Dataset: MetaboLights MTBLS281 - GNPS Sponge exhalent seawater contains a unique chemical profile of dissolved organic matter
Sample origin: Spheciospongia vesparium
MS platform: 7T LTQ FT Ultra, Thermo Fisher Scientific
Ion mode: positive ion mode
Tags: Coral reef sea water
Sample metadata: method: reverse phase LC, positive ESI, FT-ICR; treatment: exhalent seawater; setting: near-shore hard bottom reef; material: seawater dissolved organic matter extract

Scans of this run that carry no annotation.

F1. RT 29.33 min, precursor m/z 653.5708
(319.1737, 17),
(383.2509, 30),
(389.3942, 18),
(402.2094, 27),
(422.3511, 19),
(466.1033, 25),
(494.2099, 19),
(527.3690, 43),
(595.4672, 23),
(597.3508, 21),
(608.6841, 24),
(610.0979, 18),
(636.4261, 100),
(637.3011, 58)

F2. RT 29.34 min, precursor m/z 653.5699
(357.3765, 24),
(375.0426, 21),
(381.2684, 22),
(383.2389, 100),
(401.2878, 22),
(525.3790, 32),
(581.3985, 36),
(593.4335, 22),
(608.1343, 22),
(609.4236, 39),
(610.2703, 23),
(617.1246, 39),
(635.2938, 77),
(636.2598, 35)

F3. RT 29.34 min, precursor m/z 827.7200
(319.1519, 49),
(481.2565, 29),
(549.7734, 41),
(571.4990, 100),
(651.2683, 25),
(661.4226, 32),
(699.1596, 40),
(699.7648, 28),
(741.9452, 29),
(755.8669, 32),
(781.0403, 28),
(782.7629, 23),
(795.1258, 42),
(809.3245, 99)

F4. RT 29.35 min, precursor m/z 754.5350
(430.2086, 8),
(431.1345, 9),
(448.2036, 7),
(572.4094, 8),
(595.1836, 6),
(695.2108, 25),
(695.7807, 23),
(696.3985, 100),
(709.1049, 9),
(711.5015, 11),
(712.4418, 11),
(719.3184, 9),
(736.9772, 7),
(737.5313, 9)

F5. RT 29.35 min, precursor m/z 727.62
(351.3251, 37),
(393.0737, 43),
(423.3794, 47),
(432.3128, 71),
(433.1695, 87),
(509.5165, 50),
(600.2877, 38),
(642.3718, 44),
(669.2899, 37),
(680.9819, 87),
(683.3925, 57),
(691.2889, 63),
(699.3760, 39),
(709.2295, 100)

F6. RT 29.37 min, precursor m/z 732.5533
(310.2172, 16),
(358.3130, 18),
(394.4041, 19),
(402.2657, 19),
(454.2430, 18),
(477.5577, 17),
(574.6431, 18),
(640.5363, 16),
(647.1065, 30),
(686.3397, 16),
(688.4966, 40),
(691.8173, 16),
(714.4358, 100),
(715.4938, 35)

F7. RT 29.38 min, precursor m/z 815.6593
(391.3531, 14),
(501.1937, 14),
(506.3541, 10),
(523.0858, 10),
(537.1939, 11),
(658.6113, 9),
(687.0239, 38),
(725.4630, 16),
(757.4307, 100),
(757.9655, 12),
(773.3597, 54),
(787.4128, 11),
(797.2850, 24),
(799.4268, 10)

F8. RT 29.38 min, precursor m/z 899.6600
(326.3419, 21),
(343.1003, 27),
(481.8990, 26),
(499.2334, 26),
(512.3037, 22),
(613.3323, 23),
(762.8766, 46),
(771.0185, 40),
(771.5811, 100),
(795.2374, 29),
(839.2443, 32),
(855.1066, 28),
(861.1030, 24),
(881.5194, 87)

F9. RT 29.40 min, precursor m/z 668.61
(457.0959, 33),
(524.3393, 38),
(540.5317, 42),
(566.2560, 46),
(575.3210, 33),
(611.2735, 100),
(620.2089, 70),
(622.5303, 41),
(623.2574, 46),
(624.3500, 41),
(625.2897, 40),
(650.1375, 66),
(650.7003, 37),
(651.3724, 97)

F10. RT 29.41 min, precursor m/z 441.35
(315.2348, 9),
(335.1348, 12),
(382.0899, 14),
(383.1664, 16),
(395.1844, 22),
(396.2768, 14),
(397.2107, 22),
(398.1651, 17),
(399.0413, 20),
(405.1016, 10),
(413.1595, 18),
(414.0320, 10),
(423.1449, 100),
(424.1815, 52)

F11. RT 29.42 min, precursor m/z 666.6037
(331.1939, 22),
(358.3964, 23),
(372.4571, 19),
(553.0829, 34),
(562.8458, 19),
(581.4191, 26),
(602.5167, 61),
(603.4300, 25),
(609.0791, 21),
(610.5148, 19),
(622.2180, 37),
(625.4424, 35),
(648.2075, 100),
(649.1547, 47)

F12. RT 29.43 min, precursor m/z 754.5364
(366.9081, 2),
(549.5012, 3),
(560.0886, 3),
(571.4001, 20),
(584.9880, 2),
(626.4935, 5),
(638.6522, 2),
(685.6632, 3),
(693.3782, 4),
(695.3448, 100),
(695.8818, 4),
(710.4472, 4),
(716.7823, 2),
(736.5947, 4)
